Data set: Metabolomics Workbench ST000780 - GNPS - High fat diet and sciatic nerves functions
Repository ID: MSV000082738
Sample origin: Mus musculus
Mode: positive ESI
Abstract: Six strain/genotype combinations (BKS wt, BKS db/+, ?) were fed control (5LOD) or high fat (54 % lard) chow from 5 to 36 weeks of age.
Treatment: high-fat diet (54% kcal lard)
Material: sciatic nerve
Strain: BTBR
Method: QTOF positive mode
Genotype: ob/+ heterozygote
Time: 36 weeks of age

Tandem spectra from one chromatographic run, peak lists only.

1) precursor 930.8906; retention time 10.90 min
mz,intensity
265.2523,5
293.2834,3
339.2882,3
575.4999,5
601.5152,33
603.5281,83
605.5442,20
629.5451,42
631.5589,100
633.5768,43
657.5775,6
895.8038,4
913.8156,27
927.8535,5

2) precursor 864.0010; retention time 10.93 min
mz,intensity
563.5347,60
564.5398,100
566.5267,2
577.5170,8
578.5203,15
589.5511,20
590.5552,47
603.5342,4
604.5331,14
605.5408,12
606.5438,9
846.7953,19

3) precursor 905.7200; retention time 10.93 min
mz,intensity
265.2530,6
266.2567,3
577.5168,7
578.5198,12
603.5291,74
604.5327,92
605.5442,90
606.5474,100
607.5695,14
608.5637,23
631.5630,7
632.5669,16
888.8049,18
902.9257,7

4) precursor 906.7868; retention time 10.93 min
mz,intensity
265.2530,3
578.5200,5
579.5229,5
603.5323,32
604.5345,80
605.5396,96
606.5491,100
607.5524,97
608.5681,9
609.5685,9
632.5652,5
633.5704,7
889.8064,11
903.9219,4

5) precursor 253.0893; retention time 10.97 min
mz,intensity
59.0634,51
88.9374,3
114.9517,3
116.9684,85
134.9785,10
152.9895,4
195.0366,100
253.0910,9

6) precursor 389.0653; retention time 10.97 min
mz,intensity
116.9681,30
134.9790,5
152.9883,2
195.0356,100
371.0530,19
389.0644,6

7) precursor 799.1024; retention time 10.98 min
mz,intensity
217.0173,57
393.0343,3
411.0447,100
524.4731,2
525.4750,2
587.0604,4
605.0683,34
799.1001,16

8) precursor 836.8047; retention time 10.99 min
mz,intensity
537.5196,92
549.4847,2
551.4998,5
563.5349,100
565.5508,7
577.5157,28
591.5679,4
819.7739,17
836.7976,27

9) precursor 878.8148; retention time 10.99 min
mz,intensity
265.2519,2
577.5142,97
578.5192,12
579.5289,84
603.5304,2
604.5349,7
605.5446,97
861.7765,3
875.9861,2
878.8057,100

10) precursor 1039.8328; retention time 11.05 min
mz,intensity
116.9669,5
195.0364,96
668.5099,4
671.5379,3
844.6746,6
845.6481,7
845.6846,8
845.7126,7
881.7277,4
881.7744,3
881.8270,5
1021.8845,7
1021.9175,4
1039.8176,100

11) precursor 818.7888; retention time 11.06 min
mz,intensity
184.0724,7
519.5136,21
521.5261,47
533.5240,2
545.5259,15
547.4698,5
547.5396,22
559.5399,3
573.4833,3
573.5602,15
575.5746,4
633.5792,8
760.5796,9
818.7909,100

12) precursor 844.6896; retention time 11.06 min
mz,intensity
184.0730,25
545.5295,23
547.4731,6
547.5430,100
549.5576,3
559.5406,4
571.5391,4
573.4896,8
573.5582,58
575.5059,2
599.5031,2
659.5930,5
827.7001,2
827.7779,13

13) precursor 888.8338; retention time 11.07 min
mz,intensity
563.5404,2
573.4864,4
587.5363,7
589.5532,100
591.5680,89
601.5171,15
603.5328,13
615.5674,5
617.5839,13
871.8089,24
888.8285,63

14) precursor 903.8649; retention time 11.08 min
mz,intensity
601.5164,6
602.5208,10
603.5327,56
604.5363,100
605.5447,5
606.5493,9
886.7893,8

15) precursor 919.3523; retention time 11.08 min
mz,intensity
603.5309,14
604.5383,5
605.5438,7
606.5465,3
613.8887,31
614.8936,61
615.8969,2
617.5486,8
618.5455,3
619.5651,28
620.5658,11
621.5812,3
912.8063,11
919.3516,100

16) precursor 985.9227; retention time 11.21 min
mz,intensity
599.5002,21
600.5035,31
601.5145,30
602.5174,42
603.5292,5
604.5355,9
685.6118,33
686.6104,81
687.6256,44
688.6271,100
690.6509,6
903.7390,5
950.8571,7
968.8669,39

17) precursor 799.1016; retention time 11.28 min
mz,intensity
217.0177,64
393.0372,4
411.0459,100
587.0645,5
605.0730,35
799.0991,17

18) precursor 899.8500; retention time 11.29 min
mz,intensity
59.0629,7
263.2387,3
591.5623,5
593.5905,3
599.4974,37
600.5045,66
601.5137,49
602.5167,100
603.5180,3
604.5345,7
617.5860,6
619.5963,5
864.7307,3
882.7531,48

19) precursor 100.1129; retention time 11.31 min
mz,intensity
53.0414,4
55.0578,100
83.0875,69
100.1142,50

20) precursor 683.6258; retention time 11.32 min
mz,intensity
59.0626,36
195.0343,2
341.3013,7
553.3373,1
607.5693,14
666.4755,4
681.4092,1
681.4424,1
683.6245,100

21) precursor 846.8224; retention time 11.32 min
mz,intensity
257.2476,2
547.4702,6
547.5427,33
549.4785,5
549.5580,82
561.5614,3
573.4851,4
573.5586,51
575.4998,13
575.5728,19
601.5203,5
661.6089,12
829.7934,3
846.8197,100

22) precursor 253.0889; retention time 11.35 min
mz,intensity
59.0634,49
88.9377,3
114.9529,3
116.9684,80
134.9788,6
152.9897,3
193.0051,2
195.0365,100
253.0899,11

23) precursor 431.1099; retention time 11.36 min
mz,intensity
116.9681,18
134.9777,3
195.0365,71
237.0832,100
431.1120,9

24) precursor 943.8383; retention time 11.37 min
mz,intensity
59.0628,14
601.5132,9
602.5206,16
603.5318,6
604.5325,8
618.5880,4
620.5997,5
643.5992,29
644.6003,64
645.6154,41
646.6185,100
648.6448,3
926.8629,39
940.8470,3

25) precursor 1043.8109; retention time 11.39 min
mz,intensity
100.1119,3
116.9696,5
195.0359,82
237.0802,4
787.7700,3
836.5582,2
849.6862,2
849.7117,2
879.7198,4
879.7636,6
885.7446,2
919.6174,2
983.7454,10
1043.8173,100

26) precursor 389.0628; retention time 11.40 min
mz,intensity
116.9681,30
134.9780,4
195.0355,100
329.0090,2
371.0535,20
389.0654,6

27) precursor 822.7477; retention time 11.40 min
mz,intensity
523.4664,15
549.4835,61
549.5588,2
551.4979,23
577.5179,15
822.7466,100

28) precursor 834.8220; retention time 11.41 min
mz,intensity
257.2458,3
535.5422,100
561.5580,87
563.5717,8
589.5887,2
817.7946,5
834.8203,71

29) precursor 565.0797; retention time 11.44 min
mz,intensity
116.9688,4
195.0350,32
268.9472,4
310.9972,6
329.0067,14
353.0453,4
371.0536,100
565.0787,11

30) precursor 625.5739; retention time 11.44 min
mz,intensity
195.0373,7
237.0808,16
341.3071,18
431.1076,6
607.5607,100

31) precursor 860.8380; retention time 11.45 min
mz,intensity
265.2524,2
559.5424,3
561.5575,100
563.5743,25
587.5742,14
589.5896,7
843.8118,5
860.8359,60

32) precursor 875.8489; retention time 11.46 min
mz,intensity
59.0626,7
575.5005,52
575.5708,5
576.5037,100
576.5746,11
577.5137,33
578.5191,59
601.5156,33
602.5189,71
603.5281,11
604.5347,26
689.6371,4
690.6441,38
858.7535,15

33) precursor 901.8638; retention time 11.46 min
mz,intensity
59.0629,7
600.5023,3
601.5153,53
602.5197,100
603.5300,25
604.5336,48
619.5950,2
866.7672,3
884.7716,18
898.9106,2

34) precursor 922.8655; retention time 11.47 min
mz,intensity
537.4917,21
579.5256,21
601.5151,16
602.5283,25
604.5309,14
607.5607,29
621.5748,60
621.6136,16
622.6003,22
623.6088,20
649.6190,100
663.6295,33
677.6416,21
840.7786,48

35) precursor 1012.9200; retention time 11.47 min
mz,intensity
195.0354,6
196.0380,1
573.4834,2
599.4974,4
601.5131,13
627.5341,1
713.6397,15
715.6592,18
717.6820,1
741.6789,1
977.8728,1
995.8778,2
995.9042,4
1012.9172,100

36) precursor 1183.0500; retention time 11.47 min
mz,intensity
575.4994,1
599.5075,2
601.5150,19
603.5313,22
605.5454,3
855.7333,1
865.7553,1
881.7555,6
883.7678,35
885.7832,6
909.7854,1
1166.0302,4
1166.0745,1
1183.0453,100

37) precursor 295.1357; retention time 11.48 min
mz,intensity
116.9684,60
134.9784,7
152.9891,2
195.0362,100
196.0395,3
237.0840,99
295.1374,4

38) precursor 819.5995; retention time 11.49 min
mz,intensity
116.9669,4
184.0728,5
195.0358,100
341.3087,3
522.4541,3
547.4543,4
548.4657,4
607.5543,7
634.5425,2
634.5854,11
760.6077,4
761.5853,11
802.7000,3
819.6011,41

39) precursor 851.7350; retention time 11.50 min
mz,intensity
551.5001,24
552.5042,40
577.5168,50
578.5195,100

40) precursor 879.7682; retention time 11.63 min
mz,intensity
577.5154,50
578.5192,99
579.5297,45
580.5339,81
597.4836,4
605.5461,47
606.5500,100

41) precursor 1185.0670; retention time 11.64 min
mz,intensity
575.5023,1
577.5193,2
601.5166,8
603.5313,24
605.5485,11
631.5591,2
689.6406,1
867.7685,1
883.7717,11
885.7830,33
887.8002,3
911.8069,4
1168.0494,5
1185.0669,100

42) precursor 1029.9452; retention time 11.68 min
mz,intensity
59.0632,4
116.9678,1
195.0359,18
603.5361,3
604.5468,1
729.6822,2
730.6732,4
867.8223,3
871.7701,20
872.8038,2
969.8049,7
993.8732,1
1012.9292,1
1029.9454,100

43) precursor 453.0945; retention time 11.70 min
mz,intensity
217.0173,30
259.0645,100
453.0939,26

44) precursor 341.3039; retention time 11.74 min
mz,intensity
59.0652,3
81.0723,3
152.0599,5
165.0724,4
171.0542,7
217.0169,6
229.0416,8
229.0588,5
247.0506,2
259.0642,54
265.0576,3
280.9662,4
281.0332,2
341.3043,100

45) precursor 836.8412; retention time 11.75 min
mz,intensity
535.5414,16
537.4846,2
563.5717,100
577.5119,3
777.5938,2
836.8335,69

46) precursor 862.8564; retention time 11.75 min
mz,intensity
561.5554,17
563.5024,2
563.5723,89
589.5164,2
589.5888,53
591.6017,5
845.8228,3
862.8508,100

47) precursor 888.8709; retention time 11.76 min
mz,intensity
561.5569,4
587.5737,4
589.5138,3
589.5881,100
591.6046,11
615.6052,2
617.6195,4
871.8408,3
888.8661,87

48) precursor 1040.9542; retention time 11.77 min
mz,intensity
195.0358,7
573.4811,4
599.5012,3
601.5139,16
741.6672,15
743.6859,21
767.6937,1
769.6924,4
797.7429,2
846.6628,1
846.6986,1
867.8197,1
1023.9247,7
1040.9493,100

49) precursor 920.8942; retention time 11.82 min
mz,intensity
577.5176,6
591.5687,4
593.5866,5
605.5488,14
619.6013,46
621.6163,94
647.6328,41
903.8725,14
920.8860,100

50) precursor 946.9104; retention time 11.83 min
mz,intensity
603.5290,6
605.5449,6
619.6013,19
631.5660,4
645.6167,18
647.6313,100
649.6458,4
673.6456,9
929.8864,12
946.9015,91

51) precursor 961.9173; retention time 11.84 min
mz,intensity
59.0629,5
100.1125,2
603.5462,1
604.5399,2
662.6441,1
837.6635,1
855.7319,2
874.6355,2
876.7185,1
879.7383,33
917.7104,2
926.7960,2
944.8038,2
961.9172,100

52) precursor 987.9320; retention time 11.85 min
mz,intensity
59.0625,4
100.1116,1
603.5367,1
647.5514,1
688.6104,1
829.7281,1
853.7244,1
871.7596,1
880.7310,1
881.7538,3
902.7136,1
905.7513,27
905.9427,1
987.9301,100

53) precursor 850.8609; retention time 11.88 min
mz,intensity
549.4866,2
549.5593,2
551.5009,43
576.5043,4
577.5166,100
577.5844,6
579.5272,3

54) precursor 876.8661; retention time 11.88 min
mz,intensity
575.5010,10
575.5726,3
576.5038,6
577.5157,100
577.5866,11
578.5206,3
579.5267,9
602.5184,4
603.5312,67
603.6033,5
605.5418,3
691.6465,4
859.7666,4

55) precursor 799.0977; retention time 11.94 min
mz,intensity
217.0178,60
393.0353,3
411.0460,100
587.0607,4
605.0725,34
799.0955,21

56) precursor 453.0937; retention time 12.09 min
mz,intensity
217.0172,30
259.0645,100
453.0927,26

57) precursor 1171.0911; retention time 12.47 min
mz,intensity
533.5253,5
549.4861,2
559.5405,4
561.5574,7
575.4991,10
577.5164,9
601.5161,3
603.5314,9
871.8062,18
873.8227,5
897.8232,10
899.8389,4
1154.0583,4
1171.0865,100

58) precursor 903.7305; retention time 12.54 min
mz,intensity
601.5154,4
602.5185,8
603.5300,53
604.5352,100
605.5450,4
606.5492,7
886.7874,6
903.7171,16

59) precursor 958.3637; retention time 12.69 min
mz,intensity
59.0623,7
100.1121,2
647.5438,2
647.5779,2
854.5543,3
854.6410,1
872.7497,1
872.7664,1
873.7767,2
896.4279,1
898.1739,1
898.4438,2
922.6379,1
958.3649,100

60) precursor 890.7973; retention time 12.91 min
mz,intensity
59.0622,5
589.5179,2
590.5222,1
591.5306,13
593.5502,2
603.5337,8
605.5408,1
705.6531,3
705.6816,1
803.5317,1
803.5583,6
854.5477,1
887.6553,1
890.7980,100

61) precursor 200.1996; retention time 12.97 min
mz,intensity
54.9882,7
71.9538,4
98.9763,100
114.0922,8
140.0018,15
158.9961,10
159.0325,7
200.2008,71

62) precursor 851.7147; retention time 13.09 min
mz,intensity
551.5031,20
552.5027,36
577.5158,46
578.5189,100
816.6516,2

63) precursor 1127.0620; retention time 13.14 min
mz,intensity
603.5316,19
827.7798,42
1110.0332,2
1127.0613,100

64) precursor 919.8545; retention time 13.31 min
mz,intensity
59.0629,59
613.8889,34
614.8900,64
615.9014,11
831.5758,7
832.5845,100
834.6733,9
837.6753,32
856.5049,22
859.5715,9

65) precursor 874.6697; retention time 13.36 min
mz,intensity
575.4999,62
577.5165,32
601.5139,46
603.5312,16
689.6404,100
857.7545,6

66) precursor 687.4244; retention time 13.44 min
mz,intensity
89.0617,2
133.0853,4
177.1124,3
217.0186,3
221.1369,2
238.9990,7
393.0326,4
432.0872,2
433.0290,6
609.0459,3
627.0533,3
627.2601,2
678.9164,11
687.4294,100

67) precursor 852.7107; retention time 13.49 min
mz,intensity
551.5009,46
552.5031,6
553.5070,6
577.5167,5
578.5202,16
579.5299,100
852.7057,36

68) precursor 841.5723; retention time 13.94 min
mz,intensity
217.0173,55
453.0926,3
647.5557,93
841.5829,100

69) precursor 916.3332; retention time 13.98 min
mz,intensity
59.0631,2
610.8752,3
611.8761,39
612.8834,33
613.8892,13
614.8916,2
812.4804,1
829.5661,1
851.5148,1
856.5046,2
916.3361,100

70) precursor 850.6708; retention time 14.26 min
mz,intensity
551.5010,17
576.5055,1
577.5153,47
850.6690,100

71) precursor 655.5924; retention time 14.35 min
mz,intensity
59.0634,42
195.0354,9
237.0811,18
239.0016,3
419.2686,4
461.2845,4
461.3799,3
582.2720,3
595.2477,4
608.5848,3
637.6121,3
638.2974,8
638.5907,4
655.5945,100

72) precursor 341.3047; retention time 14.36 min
mz,intensity
57.0726,2
59.0623,2
71.0870,3
85.1031,1
151.1460,1
152.0620,2
171.0551,3
217.0129,3
228.0958,2
229.0423,3
259.0626,33
259.1168,2
285.2757,1
341.3044,100

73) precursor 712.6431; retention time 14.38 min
mz,intensity
59.0626,9
88.0770,19
467.4006,1
518.5041,4
677.6319,3
677.6562,1
703.9091,1
710.3361,1
712.6512,100

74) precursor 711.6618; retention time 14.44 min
mz,intensity
59.0622,36
217.0174,8
399.2617,5
411.0412,12
413.2684,5
517.3086,4
517.3639,6
517.4747,4
591.9404,5
607.9558,5
651.2742,5
651.3264,12
676.6221,7
711.6591,100

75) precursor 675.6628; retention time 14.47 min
mz,intensity
360.3510,16
640.6242,100
658.6337,2
675.6597,9

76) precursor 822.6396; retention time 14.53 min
mz,intensity
523.4704,3
549.4847,17
551.5013,7
577.5192,4
819.9780,1
822.6385,100

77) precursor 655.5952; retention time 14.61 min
mz,intensity
59.0627,59
195.0330,7
237.0897,7
461.2850,2
619.3558,6
638.2992,6
655.5912,100

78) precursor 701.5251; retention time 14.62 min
mz,intensity
195.0399,4
341.3054,9
342.2993,6
603.5200,4
607.5400,3
607.5577,9
608.5657,100
619.5244,94
626.5823,7
641.5231,8
643.6034,4
663.5149,10
684.5305,4
701.5208,66

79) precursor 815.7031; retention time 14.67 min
mz,intensity
184.0726,23
185.0741,1
427.0102,1
603.0241,1
604.0243,1
621.0344,1
622.0386,1
647.5540,5
648.5569,10
753.5194,1
755.5321,1
756.5976,1
797.6823,1
815.6932,100

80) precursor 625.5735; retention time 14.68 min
mz,intensity
195.0361,5
237.0842,13
341.3062,26
431.1060,6
545.3986,2
607.5604,100
608.3763,4
625.5774,2

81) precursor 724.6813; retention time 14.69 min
mz,intensity
55.0553,1
83.0876,2
100.1132,38
323.2218,4
339.2857,2
426.9992,2
609.5448,2
662.9318,2
664.4898,1
664.5242,13
664.6772,1
707.4929,5
722.3402,2
724.6797,100

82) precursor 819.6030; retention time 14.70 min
mz,intensity
116.9679,6
195.0365,100
519.4554,4
548.4865,5
634.5820,31
647.5528,4
676.5986,5
704.6669,5
759.5591,12
759.5880,10
760.5816,4
761.5906,18
810.9872,5
819.5958,68

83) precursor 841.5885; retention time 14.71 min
mz,intensity
217.0179,61
259.0639,6
411.0449,4
453.0990,8
647.5582,100
656.5705,4
756.5539,4
781.5681,5
781.6287,2
783.5698,12
841.5820,98

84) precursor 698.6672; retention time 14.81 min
mz,intensity
341.3010,7
397.3661,11
504.3372,3
663.6240,100

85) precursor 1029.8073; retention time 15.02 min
mz,intensity
116.9682,3
195.0354,42
835.6381,3
853.7336,10
855.7321,3
871.7703,100
872.7617,2
886.7959,7
923.2548,4
923.3448,2
966.5880,4
1026.4238,2

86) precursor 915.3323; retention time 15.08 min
mz,intensity
579.5309,9
609.8435,1
609.8748,1
610.8727,23
611.8729,33
612.8849,17
613.8858,5
614.8904,1
829.7277,2
830.7139,1
912.3820,1
915.3323,100

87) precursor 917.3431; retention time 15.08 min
mz,intensity
611.8777,3
612.8822,56
613.8869,31
614.8952,2
917.3401,100

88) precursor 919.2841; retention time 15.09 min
mz,intensity
612.8793,4
613.8859,57
614.8922,100
615.8929,6
919.2721,28

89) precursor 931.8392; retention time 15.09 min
mz,intensity
577.5163,21
613.9188,4
614.8962,20
632.5604,7
829.7270,18
830.7231,15
871.6574,5
871.7576,16
871.8074,17
872.7352,6
872.7776,35
873.7296,14
873.7713,16
931.8372,100

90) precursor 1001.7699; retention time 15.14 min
mz,intensity
116.9683,6
195.0352,100
551.4990,14
829.7111,3
831.7142,5
855.7283,5
941.5359,2
998.5816,2
1001.7617,82

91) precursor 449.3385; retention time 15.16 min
mz,intensity
59.0618,100
195.0350,51
238.9980,29
255.1034,16
255.1136,16
272.9761,13
328.9706,14
361.0461,15
388.9997,12
389.2516,16
414.2858,12
414.3375,12
432.3506,16
449.3412,81
